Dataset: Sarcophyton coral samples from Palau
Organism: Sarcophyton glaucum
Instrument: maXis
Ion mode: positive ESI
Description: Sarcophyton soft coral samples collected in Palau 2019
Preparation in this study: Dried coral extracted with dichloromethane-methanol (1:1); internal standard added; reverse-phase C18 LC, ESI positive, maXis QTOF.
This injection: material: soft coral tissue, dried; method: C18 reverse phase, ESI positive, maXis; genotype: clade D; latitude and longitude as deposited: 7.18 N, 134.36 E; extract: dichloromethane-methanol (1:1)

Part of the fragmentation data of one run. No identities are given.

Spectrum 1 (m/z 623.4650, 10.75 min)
290.9144[78]
331.9487[99]
333.9368[68]
351.9539[125]
353.9451[59]
367.2157[204]
369.2343[61]
391.9692[81]
393.9634[220]
413.9739[124]
415.9684[105]
455.9815[316]
457.9779[59]
475.9874[181]
477.9850[416]
540.0031[945]
541.0101[97]
558.0135[290]
563.4433[392]
564.4492[132]
565.4536[271]
566.4595[93]
567.4756[141]
606.6196[279]
607.6201[138]
608.6311[60]
621.4610[63]
623.4639[1000]

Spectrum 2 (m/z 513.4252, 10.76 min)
123.0945[9]
211.0807[9]
256.2517[38]
257.2523[11]
265.0898[10]
283.2535[41]
356.3825[27]
369.1808[8]
510.5421[7]
510.5837[9]
511.2877[17]
513.4245[1000]

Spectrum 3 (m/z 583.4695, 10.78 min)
147.0966[13]
284.2843[18]
325.2044[100]
326.2085[34]
327.2204[123]
328.2217[28]
329.1959[11]
329.2343[11]
352.3806[11]
471.3756[17]
473.3909[10]
513.4311[12]
537.4186[10]
537.4662[10]
540.4792[14]
546.5206[22]
547.5230[14]
564.5356[38]
565.4499[13]
565.5480[23]
566.4753[10]
580.4401[44]
580.6313[32]
581.2759[23]
581.3431[10]
581.4530[562]
581.6424[27]
583.4690[1000]

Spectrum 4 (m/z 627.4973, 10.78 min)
84.9985[39]
99.0166[35]
195.0831[14]
257.2353[18]
306.3086[20]
309.2087[19]
311.2142[30]
341.2075[30]
343.2222[23]
369.2328[37]
371.2493[44]
372.2509[18]
373.2632[14]
565.4561[95]
566.4645[33]
567.4730[150]
568.4771[53]
569.4863[18]
581.4913[17]
606.6169[113]
607.6149[54]
623.4828[16]
624.0335[51]
624.4740[130]
625.2991[24]
625.3290[23]
625.4816[269]
627.4965[1000]

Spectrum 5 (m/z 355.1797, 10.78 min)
223.0828[55]
265.1230[59]
289.1388[47]
353.1604[99]
355.1804[1000]

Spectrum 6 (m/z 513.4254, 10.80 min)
123.0148[28]
137.0345[13]
156.0925[13]
175.1301[16]
181.0654[14]
196.0872[17]
209.0594[12]
237.0985[21]
256.2506[76]
282.2648[18]
283.2527[47]
284.2565[16]
293.2001[18]
356.3815[60]
452.2693[15]
511.2427[13]
511.4040[16]
513.4261[1000]

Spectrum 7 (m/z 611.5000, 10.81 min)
83.0198[27]
85.0006[27]
121.0812[31]
181.0655[29]
205.0320[36]
282.2650[32]
299.3011[33]
325.2080[52]
327.2186[106]
343.2413[35]
355.2116[97]
356.2188[57]
357.2268[43]
359.2227[64]
360.2196[30]
363.2856[36]
377.2427[40]
487.3713[29]
553.4633[35]
554.4589[39]
592.6038[72]
608.4705[115]
608.5248[31]
608.6699[146]
609.3488[62]
609.4858[202]
609.6754[76]
611.4976[1000]

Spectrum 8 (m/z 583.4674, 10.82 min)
107.0597[47]
109.0749[36]
145.0801[36]
147.0927[36]
263.2242[59]
264.2594[56]
266.2716[120]
280.2521[114]
282.2646[169]
284.2838[248]
300.2798[63]
301.2866[47]
318.2886[45]
325.2039[231]
327.2200[134]
328.2274[50]
329.2378[44]
546.5206[252]
547.5215[87]
564.5359[242]
565.5358[211]
566.5461[161]
567.5563[76]
580.6386[68]
581.2834[54]
581.3267[40]
581.4515[818]
583.4696[1000]

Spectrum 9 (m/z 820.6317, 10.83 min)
86.0682[6]
128.1202[5]
146.9617[10]
184.0546[19]
539.2672[11]
587.4633[6]
613.5521[10]
635.5599[6]
753.5546[10]
759.5295[27]
760.5381[15]
817.5880[14]
818.6136[28]
818.7047[8]
820.6315[1000]

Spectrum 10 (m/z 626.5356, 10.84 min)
84.9997[185]
95.0580[40]
99.0157[64]
144.0831[66]
207.1566[39]
239.2249[50]
297.1939[59]
306.3047[69]
309.2085[75]
311.2130[143]
355.0639[40]
367.2203[60]
369.2710[41]
371.2468[120]
541.0152[46]
563.4465[61]
564.4377[40]
565.4576[138]
567.4719[163]
568.4822[82]
606.6161[214]
607.6254[105]
623.0308[346]
623.4623[191]
624.0323[159]
624.5150[381]
624.6335[42]
626.5341[1000]

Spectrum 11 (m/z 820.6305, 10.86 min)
128.1195[24]
146.9593[28]
184.0546[12]
196.1514[11]
210.1665[11]
224.1873[11]
343.2054[14]
383.3608[11]
460.3710[11]
497.3350[18]
502.4338[9]
539.2615[15]
586.5131[23]
614.5633[11]
624.5767[15]
635.5288[31]
636.5354[18]
759.5337[82]
760.5367[41]
763.5261[19]
801.6385[9]
817.5676[23]
817.6231[35]
818.5563[23]
818.6077[42]
818.6427[35]
819.0978[19]
820.6302[1000]

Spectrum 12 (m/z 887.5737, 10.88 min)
504.2437[13]
515.2388[16]
531.2364[124]
532.2413[49]
533.2433[16]
536.2398[18]
548.2393[33]
549.2483[99]
550.2493[33]
559.2332[102]
560.2410[26]
590.2455[21]
591.2598[1000]
592.2626[462]
593.2679[109]
594.2711[14]
608.2634[165]
609.2693[491]
610.2707[163]
611.2766[46]
820.6274[26]
821.6316[15]
869.5638[96]
870.5660[77]
871.5698[25]
884.7009[10]
887.5713[279]

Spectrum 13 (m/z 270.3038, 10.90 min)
83.0559[24]
102.1014[32]
148.0635[21]
184.9677[17]
186.2029[387]
187.2051[23]
188.1332[21]
201.1483[17]
226.2362[80]
227.2398[19]
270.3041[1000]

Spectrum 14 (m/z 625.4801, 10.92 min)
84.9994[23]
99.0181[31]
121.0757[16]
299.1848[21]
309.2087[149]
310.2108[45]
367.2169[22]
393.9651[36]
413.9785[15]
415.9660[39]
455.9936[15]
475.9894[37]
477.9849[48]
540.0044[127]
541.0082[42]
555.4332[23]
558.0154[40]
559.0217[15]
565.4586[99]
566.4656[44]
567.4744[25]
606.6165[82]
607.6172[44]
622.0291[1000]
623.0328[284]
623.3841[16]
623.4641[56]
625.4796[70]

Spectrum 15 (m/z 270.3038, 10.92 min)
83.0579[16]
102.1022[63]
119.0641[18]
129.0493[18]
157.0794[23]
186.2041[282]
187.2087[40]
226.2373[113]
230.1256[18]
270.3038[1000]

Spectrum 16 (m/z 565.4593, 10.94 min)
85.0710[14]
119.0612[13]
158.9434[13]
181.0648[16]
217.1046[14]
219.1217[13]
226.9400[14]
249.0971[16]
262.2377[20]
263.1176[13]
263.2519[14]
264.2589[13]
265.0987[13]
282.2645[49]
307.1906[35]
309.2055[117]
310.2062[14]
310.3004[32]
311.1871[20]
562.4727[26]
563.3308[18]
563.3859[29]
563.4432[94]
565.4572[1000]

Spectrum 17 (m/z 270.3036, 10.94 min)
102.1044[23]
156.1553[21]
158.1711[23]
177.1453[18]
184.1874[58]
186.0434[19]
186.2027[411]
187.2061[43]
188.2097[24]
226.2361[90]
227.2411[38]
270.3022[1000]

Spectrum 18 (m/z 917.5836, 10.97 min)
480.2468[30]
503.2418[96]
504.2407[50]
520.2432[30]
521.2515[75]
552.2717[124]
553.2758[52]
565.2416[108]
566.2440[57]
579.2587[442]
580.2640[156]
581.2610[37]
606.2427[75]
607.2525[308]
608.2592[112]
609.2643[36]
638.2797[29]
639.2819[759]
640.2841[312]
641.2867[74]
799.5585[82]
800.5504[54]
801.5699[27]
858.5736[45]
885.5563[485]
886.5609[332]
887.5651[117]
917.5845[1000]

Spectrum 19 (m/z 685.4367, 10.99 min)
685.4365[1000]

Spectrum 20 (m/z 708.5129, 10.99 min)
383.1376[16]
384.1378[10]
439.1975[132]
440.2017[48]
495.2623[801]
496.2651[233]
497.2692[28]
551.3260[1000]
552.3297[360]
553.3344[75]
554.3356[11]
607.3905[908]
608.3941[407]
609.3987[100]
610.4069[11]
639.4895[14]
663.4534[796]
664.4575[363]
665.4623[90]
666.4678[15]
708.5137[30]

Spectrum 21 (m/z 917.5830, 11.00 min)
480.2522[38]
503.2418[127]
504.2488[30]
520.2443[44]
521.2531[87]
552.2697[191]
553.2718[59]
565.2412[201]
566.2480[80]
579.2582[511]
580.2638[261]
581.2709[68]
606.2432[136]
607.2522[317]
608.2598[188]
609.2596[42]
638.2719[40]
639.2805[896]
640.2852[382]
641.2915[70]
799.5472[87]
800.5575[46]
858.5698[39]
885.5596[542]
886.5610[361]
887.5628[74]
915.6974[30]
917.5859[1000]

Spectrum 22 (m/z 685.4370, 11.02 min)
685.4371[1000]

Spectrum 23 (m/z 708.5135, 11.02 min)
383.1333[18]
439.1984[143]
440.2012[52]
495.2628[808]
496.2659[280]
497.2692[44]
551.3270[994]
552.3303[381]
553.3348[74]
554.3425[10]
607.3907[1000]
608.3942[444]
609.3967[88]
610.4038[12]
663.4542[815]
664.4579[378]
665.4606[83]
666.4623[13]
708.5136[35]

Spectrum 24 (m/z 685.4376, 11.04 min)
685.4374[1000]

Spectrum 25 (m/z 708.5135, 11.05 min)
383.1339[19]
439.1979[149]
440.2015[43]
495.2634[852]
496.2664[284]
497.2681[53]
551.3274[1000]
552.3303[371]
553.3331[70]
607.3908[893]
608.3947[404]
609.3971[80]
663.4539[709]
664.4584[349]
665.4600[81]
666.4609[16]
708.5121[24]

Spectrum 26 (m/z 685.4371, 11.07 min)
685.4372[1000]

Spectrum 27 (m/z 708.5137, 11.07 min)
147.0945[11]
363.1692[14]
383.1377[23]
439.2003[144]
440.1981[48]
495.2633[897]
496.2664[251]
497.2719[50]
551.2450[11]
551.3278[947]
552.3320[371]
553.3342[70]
554.3327[13]
607.3915[1000]
608.3941[352]
609.3947[73]
639.4961[35]
640.5181[25]
663.4561[710]
664.4579[390]
665.4598[85]
666.4683[17]
705.4894[14]
708.5120[42]

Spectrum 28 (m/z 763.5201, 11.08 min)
95.0621[55]
101.0449[1000]
102.0456[31]
102.1016[280]
184.0523[36]
226.9320[33]
237.1353[39]
369.3360[39]
377.2224[418]
378.2274[203]
391.3329[31]
561.5170[50]
707.4923[81]
708.5115[35]
759.6035[56]
760.5945[539]
761.6020[175]

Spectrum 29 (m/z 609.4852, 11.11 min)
175.1258[8]
283.2520[7]
291.1422[6]
296.3220[15]
322.2974[7]
323.1832[7]
325.2031[161]
326.2123[39]
327.2113[24]
335.1644[7]
341.3156[6]
353.1319[8]
353.2338[9]
353.3857[7]
546.5114[8]
590.6683[7]
592.6089[29]
593.6047[11]
606.5060[9]
607.3768[7]
607.4716[27]
607.5319[9]
609.4849[1000]

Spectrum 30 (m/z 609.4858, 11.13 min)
137.0728[6]
181.0673[6]
197.0617[7]
236.0826[6]
282.2681[12]
283.2766[6]
295.1408[6]
299.2925[5]
311.2845[9]
323.1845[8]
325.2029[172]
326.2097[24]
327.2095[10]
327.3262[9]
343.2201[11]
352.3854[15]
357.1980[8]
359.2274[5]
379.1629[6]
565.5648[7]
592.6114[11]
593.6012[7]
606.6510[9]
607.2681[5]
607.3081[8]
607.3867[13]
607.4664[28]
609.4860[1000]

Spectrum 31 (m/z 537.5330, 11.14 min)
264.2526[15]
281.2842[177]
282.2673[1000]
283.2704[204]
284.2761[28]
299.2956[193]
300.2999[39]
310.3048[17]
535.3062[13]
537.5320[45]

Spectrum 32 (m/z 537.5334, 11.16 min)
281.2834[142]
282.2679[1000]
283.2708[174]
284.2755[14]
299.2938[173]
300.2983[20]
535.3169[17]
537.5376[24]

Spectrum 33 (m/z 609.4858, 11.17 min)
145.0791[31]
209.0627[32]
282.2668[30]
296.3192[43]
299.2941[26]
309.3190[40]
310.3224[31]
325.2060[131]
326.2087[32]
327.2283[35]
352.3866[43]
355.2561[28]
381.2031[26]
473.2128[26]
592.6005[83]
593.6019[67]
606.5024[28]
607.3900[53]
607.4755[165]
607.5346[36]
609.4866[1000]

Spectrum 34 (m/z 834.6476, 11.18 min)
831.6207[7]
834.6467[1000]

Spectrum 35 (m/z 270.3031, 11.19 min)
69.0391[18]
147.0903[34]
158.1689[18]
161.1105[20]
170.1684[28]
172.1521[19]
184.1853[22]
186.2045[331]
187.2111[36]
226.2383[78]
227.2420[37]
230.1247[33]
254.2401[25]
255.2406[18]
270.3034[1000]

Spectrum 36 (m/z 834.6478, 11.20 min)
831.6090[7]
834.6479[1000]

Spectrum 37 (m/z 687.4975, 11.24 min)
161.1123[14]
177.1456[13]
279.1084[1000]
280.1125[121]
320.1401[10]
565.4545[11]
684.6190[12]
685.4365[441]
685.5932[11]
687.4976[960]

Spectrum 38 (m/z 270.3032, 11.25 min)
81.0419[25]
83.0568[20]
100.0896[17]
102.1012[24]
147.0968[16]
156.1498[16]
158.1696[17]
170.1703[19]
184.1869[39]
186.2049[358]
187.2100[17]
188.2095[17]
226.2383[119]
268.2517[48]
270.3035[1000]

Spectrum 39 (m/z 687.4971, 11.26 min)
123.0183[10]
149.1113[11]
161.1145[28]
279.1083[1000]
280.1120[115]
281.1152[14]
355.1853[11]
565.4576[23]
623.4976[10]
684.5543[13]
684.6104[16]
685.4356[465]
685.5438[15]
685.5931[21]
687.4974[834]

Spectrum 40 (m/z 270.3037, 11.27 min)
83.0557[26]
97.0737[29]
102.1018[22]
133.0781[20]
170.1722[33]
184.1871[28]
186.2031[336]
187.2081[34]
226.2372[46]
227.2425[19]
254.2344[23]
268.2532[54]
270.3024[1000]

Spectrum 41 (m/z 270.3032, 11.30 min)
93.0440[22]
102.0995[19]
119.0570[15]
148.0683[15]
184.1876[19]
186.2038[262]
204.0415[18]
226.2374[51]
227.2436[21]
230.1225[23]
254.2368[32]
268.2517[31]
270.3032[1000]

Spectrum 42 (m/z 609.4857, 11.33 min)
123.0195[17]
159.0949[15]
165.0325[15]
200.9329[15]
204.0437[25]
226.9355[23]
235.1867[14]
252.1167[18]
253.0929[14]
281.1236[15]
284.2568[15]
296.3161[21]
310.3033[38]
325.2041[143]
326.2117[56]
327.2185[16]
329.2408[14]
353.2390[19]
441.2042[17]
547.4487[20]
553.2911[16]
565.5480[15]
592.6006[55]
593.6104[19]
606.4691[22]
607.2945[31]
607.4647[32]
609.4849[1000]

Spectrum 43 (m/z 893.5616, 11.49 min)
226.9361[15]
538.2328[21]
539.2394[1000]
540.2426[377]
541.2463[78]
542.2305[16]
570.2642[15]
571.2755[13]
583.2330[37]
584.2321[19]
614.2469[29]
615.2599[211]
616.2631[91]
617.2628[12]
835.5211[14]
836.5159[14]
889.6061[15]
890.5910[15]
893.5613[293]

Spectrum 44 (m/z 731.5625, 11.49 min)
95.0584[32]
109.0760[23]
135.0947[69]
147.0954[38]
149.1072[24]
151.1251[26]
161.1148[30]
163.1262[22]
175.1284[41]
189.1445[27]
243.2005[22]
297.2479[26]
347.2507[23]
349.1901[1000]
349.2723[27]
350.1929[213]
351.1954[43]
369.3464[33]
381.3440[68]
382.3470[38]
383.3615[99]
384.3601[31]
428.3737[31]
687.4530[32]
727.5616[19]
728.5698[28]
729.5953[89]
731.5634[923]

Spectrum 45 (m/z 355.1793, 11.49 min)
102.9897[54]
176.0944[68]
223.0793[89]
337.0793[53]
353.1825[104]
355.1806[1000]

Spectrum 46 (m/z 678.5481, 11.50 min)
119.0609[12]
136.0494[24]
147.0942[15]
150.0639[21]
175.1276[12]
206.1312[13]
290.2363[13]
293.1217[12]
331.2546[48]
332.2520[20]
333.2617[18]
358.3015[200]
359.3006[44]
360.3140[21]
407.2806[14]
407.3044[16]
422.3008[683]
423.3031[167]
424.2996[31]
614.5483[266]
615.5502[158]
616.5595[33]
675.4893[14]
675.5532[16]
675.5911[33]
676.5397[17]
676.6604[15]
678.5471[1000]

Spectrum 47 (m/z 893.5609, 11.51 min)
538.2302[32]
539.2403[1000]
540.2424[405]
541.2469[81]
542.2260[10]
583.2289[47]
584.2331[12]
614.2478[32]
615.2564[238]
616.2631[85]
617.2549[19]
835.5076[15]
890.6387[15]
893.5599[362]

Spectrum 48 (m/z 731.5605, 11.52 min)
109.0769[30]
121.0774[26]
123.0940[27]
133.0781[29]
136.0963[26]
147.0955[64]
161.1120[45]
175.1299[58]
203.1633[45]
215.1621[29]
255.1915[27]
285.2382[37]
311.2619[36]
349.1915[980]
349.2627[54]
350.1924[172]
369.3449[34]
381.3424[102]
382.3489[25]
383.3604[73]
428.3773[27]
603.4532[29]
665.5028[33]
666.5113[26]
687.4482[40]
728.5946[68]
729.5420[37]
731.5588[1000]

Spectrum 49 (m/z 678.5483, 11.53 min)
79.0243[8]
119.0594[9]
136.0517[19]
147.0951[7]
150.0660[18]
206.1315[11]
220.1506[16]
249.0972[8]
329.1569[9]
331.2530[48]
332.2583[15]
358.2996[208]
359.3018[65]
360.3121[32]
361.1126[9]
383.3590[8]
407.2854[16]
422.3017[590]
423.3042[126]
424.3019[55]
495.2621[8]
614.5475[225]
615.5533[110]
616.5580[29]
663.5160[10]
675.5891[19]
676.5379[22]
678.5482[1000]

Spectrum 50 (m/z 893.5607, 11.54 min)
527.2108[11]
538.2271[16]
539.2408[1000]
540.2429[389]
541.2491[78]
542.2293[11]
555.2308[11]
570.2639[10]
583.2318[30]
614.2479[46]
615.2577[237]
616.2629[99]
617.2679[32]
835.5190[22]
836.5126[13]
890.5986[16]
893.5604[273]

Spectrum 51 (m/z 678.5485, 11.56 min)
107.0635[15]
165.0704[16]
220.1215[12]
220.1507[13]
226.9385[21]
279.1103[15]
331.2509[21]
333.1617[19]
357.1953[14]
358.3022[111]
359.3070[52]
360.3221[13]
376.3130[20]
383.3585[29]
422.3029[392]
423.3047[99]
424.3004[17]
477.2104[12]
543.4894[14]
614.5487[166]
615.5527[94]
616.5558[24]
675.4184[16]
675.5369[46]
676.4569[21]
676.5471[44]
676.5964[18]
678.5479[1000]
